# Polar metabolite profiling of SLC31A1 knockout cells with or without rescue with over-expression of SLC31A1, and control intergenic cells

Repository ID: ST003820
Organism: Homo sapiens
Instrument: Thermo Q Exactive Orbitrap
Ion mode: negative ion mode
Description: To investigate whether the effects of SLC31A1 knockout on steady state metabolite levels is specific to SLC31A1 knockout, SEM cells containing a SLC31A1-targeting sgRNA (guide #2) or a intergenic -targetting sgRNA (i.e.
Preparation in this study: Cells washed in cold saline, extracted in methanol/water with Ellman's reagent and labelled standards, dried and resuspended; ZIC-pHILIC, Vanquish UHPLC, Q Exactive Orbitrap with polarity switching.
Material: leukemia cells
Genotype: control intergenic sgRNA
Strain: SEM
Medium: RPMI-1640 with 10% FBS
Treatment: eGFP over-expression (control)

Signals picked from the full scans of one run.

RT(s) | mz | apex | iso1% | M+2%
118 | 253.145 | 3.6e5 | - | -
118 | 227.165 | 3.3e5 | - | -
118 | 269.070 | 2.9e5 | - | -
118 | 760.513 | 2.8e5 | - | -
118 | 255.160 | 2.8e5 | - | -
119 | 262.064 | 7.7e5 | - | -
119 | 499.293 | 5.7e5 | - | -
120 | 166.040 | 1.3e6 | - | -
120 | 149.010 | 9.2e5 | - | -
120 | 332.984 | 8.2e5 | 24 | -
120 | 172.142 | 7.5e5 | - | -
120 | 272.039 | 6.6e5 | - | -
120 | 115.051 | 6.2e5 | - | -
120 | 305.147 | 4.4e5 | - | -
120 | 264.061 | 2.9e5 | - | -
120 | 485.086 | 2.7e5 | - | -
121 | 515.992 | 6.8e5 | - | -
121 | 498.290 | 1.9e6 | - | -
121 | 757.096 | 1.1e6 | 49 | -
121 | 201.113 | 8.2e5 | - | -
121 | 149.097 | 7.9e5 | - | -
121 | 376.973 | 7.9e5 | - | -
121 | 391.195 | 7.7e5 | 20 | -
121 | 355.074 | 6.5e5 | - | -
121 | 194.082 | 6.3e5 | - | -
121 | 716.524 | 5.2e5 | - | -
121 | 356.959 | 4.7e5 | - | -
121 | 227.038 | 4.3e5 | - | -
121 | 795.559 | 3.9e5 | - | -
121 | 239.140 | 3.7e5 | - | -
121 | 301.011 | 3.1e5 | - | -
121 | 483.170 | 3.1e5 | - | -
121 | 258.985 | 2.7e5 | - | -
122 | 591.944 | 2.4e6 | - | -
122 | 354.962 | 1.2e6 | - | -
122 | 255.114 | 6.9e5 | - | -
122 | 417.075 | 5.6e5 | - | -
122 | 306.995 | 3.0e5 | - | -
123 | 212.012 | 3.4e6 | 10 | 40
123 | 747.039 | 2.0e6 | 31 | 15
123 | 359.169 | 1.8e6 | 16 | -
123 | 229.959 | 1.1e6 | - | -
123 | 249.047 | 1.0e6 | - | -
123 | 575.949 | 9.3e5 | 23 | 24
123 | 202.145 | 9.2e5 | - | -
123 | 657.134 | 8.7e5 | 41 | -
123 | 232.044 | 8.0e5 | - | -
123 | 389.180 | 7.5e5 | - | -
123 | 83.025 | 7.3e5 | - | -
123 | 221.082 | 7.3e5 | - | -
123 | 135.945 | 7.0e5 | - | -
123 | 667.191 | 6.4e5 | 40 | -
123 | 449.049 | 6.4e5 | 10 | -
123 | 163.113 | 6.2e5 | - | -
123 | 177.092 | 6.0e5 | - | -
123 | 303.948 | 5.9e5 | - | -
123 | 463.228 | 5.7e5 | - | -
123 | 443.202 | 5.3e5 | - | -
123 | 117.035 | 5.2e5 | - | -
123 | 471.070 | 5.0e5 | 18 | -
123 | 475.228 | 4.9e5 | - | -
123 | 173.118 | 3.9e5 | - | -
123 | 121.052 | 3.7e5 | - | -
123 | 171.060 | 3.6e5 | - | -
123 | 421.943 | 3.5e5 | - | -
123 | 163.063 | 3.2e5 | - | -
123 | 472.979 | 3.2e5 | - | -
123 | 593.940 | 3.0e5 | - | -
123 | 116.929 | 3.0e5 | - | -
123 | 153.990 | 2.9e5 | - | -
123 | 138.986 | 2.8e5 | - | -
123 | 282.044 | 2.8e5 | - | -
124 | 297.055 | 6.2e5 | - | -
124 | 240.161 | 5.7e5 | - | -
124 | 647.077 | 4.6e5 | - | -
124 | 283.192 | 4.3e5 | - | -
124 | 635.211 | 2.8e5 | - | -
124 | 448.307 | 1.9e6 | 24 | -
124 | 344.027 | 1.2e6 | 6 | -
124 | 592.947 | 6.8e5 | - | -
124 | 318.968 | 5.9e5 | - | -
124 | 141.092 | 5.5e5 | - | -
124 | 362.958 | 4.8e5 | - | -
124 | 191.104 | 4.8e5 | - | -
124 | 356.169 | 3.6e5 | - | -
124 | 110.991 | 3.4e5 | - | -
124 | 277.145 | 3.2e5 | - | -
124 | 123.009 | 3.1e5 | - | -
124 | 461.212 | 3.0e5 | - | -
124 | 153.092 | 2.7e5 | - | -
125 | 307.112 | 6.2e5 | 8 | -
125 | 225.008 | 5.1e5 | - | -
125 | 517.989 | 5.1e5 | 18 | 35
125 | 465.019 | 4.9e5 | - | -
125 | 489.026 | 4.5e5 | 34 | -
125 | 602.129 | 3.4e5 | - | -
125 | 250.055 | 3.1e5 | - | -
126 | 182.038 | 1.4e6 | - | -
126 | 214.018 | 1.1e6 | - | -
126 | 188.104 | 7.1e5 | - | -
126 | 168.984 | 6.7e5 | - | -
126 | 101.072 | 6.4e5 | - | -
126 | 592.071 | 5.9e5 | - | -
126 | 692.033 | 5.3e5 | 40 | -
126 | 185.118 | 5.0e5 | - | -
126 | 254.698 | 4.9e5 | - | -
126 | 184.035 | 4.2e5 | - | -
126 | 147.085 | 3.8e5 | - | -
126 | 547.260 | 3.7e5 | - | -
126 | 438.992 | 3.6e5 | - | -
126 | 187.134 | 3.4e5 | - | -
126 | 195.048 | 3.3e5 | - | -
126 | 208.044 | 3.2e5 | - | -
126 | 341.281 | 2.8e5 | - | -
126 | 749.534 | 2.7e5 | - | -
126 | 89.043 | 2.7e5 | - | -
126 | 139.015 | 2.6e5 | - | -
127 | 393.981 | 2.7e6 | 16 | -
127 | 366.063 | 7.8e5 | - | -
127 | 322.073 | 5.6e5 | - | -
127 | 537.066 | 5.0e5 | - | -
127 | 535.261 | 3.5e5 | - | -
127 | 272.137 | 2.8e5 | - | -
127 | 197.996 | 3.5e6 | - | -
127 | 171.103 | 2.1e6 | - | -
127 | 237.124 | 2.0e6 | 11 | -
127 | 413.064 | 2.0e6 | 22 | 11
127 | 312.055 | 1.8e6 | 21 | -
127 | 190.051 | 1.3e6 | - | -
127 | 199.993 | 1.0e6 | - | -
127 | 271.979 | 9.7e5 | - | -
127 | 431.201 | 9.6e5 | - | -
127 | 228.160 | 8.6e5 | - | -
127 | 199.084 | 7.2e5 | - | -
127 | 154.006 | 7.1e5 | - | -
127 | 231.110 | 6.5e5 | - | -
127 | 547.025 | 5.8e5 | - | -
127 | 295.898 | 5.6e5 | - | -
127 | 289.932 | 5.2e5 | - | -
127 | 503.234 | 5.0e5 | - | -
127 | 349.991 | 4.7e5 | - | -
127 | 184.017 | 4.5e5 | - | -
127 | 233.039 | 3.9e5 | - | -
127 | 431.230 | 3.9e5 | - | -
127 | 242.022 | 3.5e5 | - | -
127 | 850.609 | 3.4e5 | - | -
127 | 263.991 | 3.1e5 | - | -
127 | 435.033 | 3.1e5 | - | -
127 | 513.995 | 3.1e5 | - | -
127 | 300.158 | 3.0e5 | - | -
127 | 514.285 | 3.0e5 | - | -
127 | 255.984 | 2.8e5 | - | -
127 | 345.154 | 2.8e5 | - | -
127 | 687.217 | 2.7e5 | - | -
127 | 429.186 | 2.6e5 | - | -
129 | 315.143 | 1.9e6 | 11 | -
129 | 347.169 | 1.2e6 | 5 | -
129 | 526.166 | 1.0e6 | 33 | -
129 | 561.970 | 9.1e5 | 21 | 16
129 | 419.202 | 9.1e5 | 22 | -
129 | 492.019 | 8.4e5 | 29 | -
129 | 611.084 | 8.2e5 | 33 | -
129 | 443.038 | 7.5e5 | 30 | -
129 | 577.027 | 5.3e5 | - | -
129 | 283.116 | 5.1e5 | - | -
129 | 321.001 | 5.0e5 | - | -
129 | 617.258 | 4.2e5 | 40 | -
129 | 681.044 | 3.9e5 | 35 | -
129 | 536.045 | 3.6e5 | - | -
129 | 273.976 | 3.2e5 | - | -
129 | 471.207 | 3.1e5 | - | -
129 | 303.143 | 2.9e5 | - | -
129 | 285.126 | 2.9e5 | - | -
129 | 466.085 | 2.7e5 | - | -
129 | 375.175 | 2.7e5 | - | -
129 | 605.257 | 2.7e5 | - | -
129 | 477.065 | 2.6e5 | - | -
129 | 501.200 | 2.2e6 | 16 | -
129 | 489.200 | 2.1e6 | 20 | -
129 | 571.159 | 1.5e6 | 24 | -
129 | 387.175 | 1.3e6 | 12 | -
129 | 487.126 | 1.2e6 | 21 | -
129 | 559.159 | 1.2e6 | 22 | -
129 | 646.987 | 1.1e6 | 30 | 17
129 | 573.232 | 8.3e5 | 18 | -
129 | 157.087 | 6.4e5 | - | -
129 | 529.998 | 6.3e5 | 25 | -
129 | 241.145 | 4.7e5 | - | -
129 | 548.009 | 4.2e5 | - | -
129 | 355.149 | 3.9e5 | - | -
129 | 459.208 | 3.8e5 | - | -
129 | 198.990 | 3.8e5 | - | -
129 | 183.102 | 3.4e5 | - | -
129 | 561.232 | 3.4e5 | - | -
129 | 315.182 | 3.1e5 | - | -
129 | 399.175 | 3.0e5 | - | -
130 | 271.116 | 3.9e5 | - | -
131 | 121.052 | 2.7e6 | - | -
131 | 171.068 | 2.6e6 | - | -
131 | 257.982 | 2.3e6 | - | -
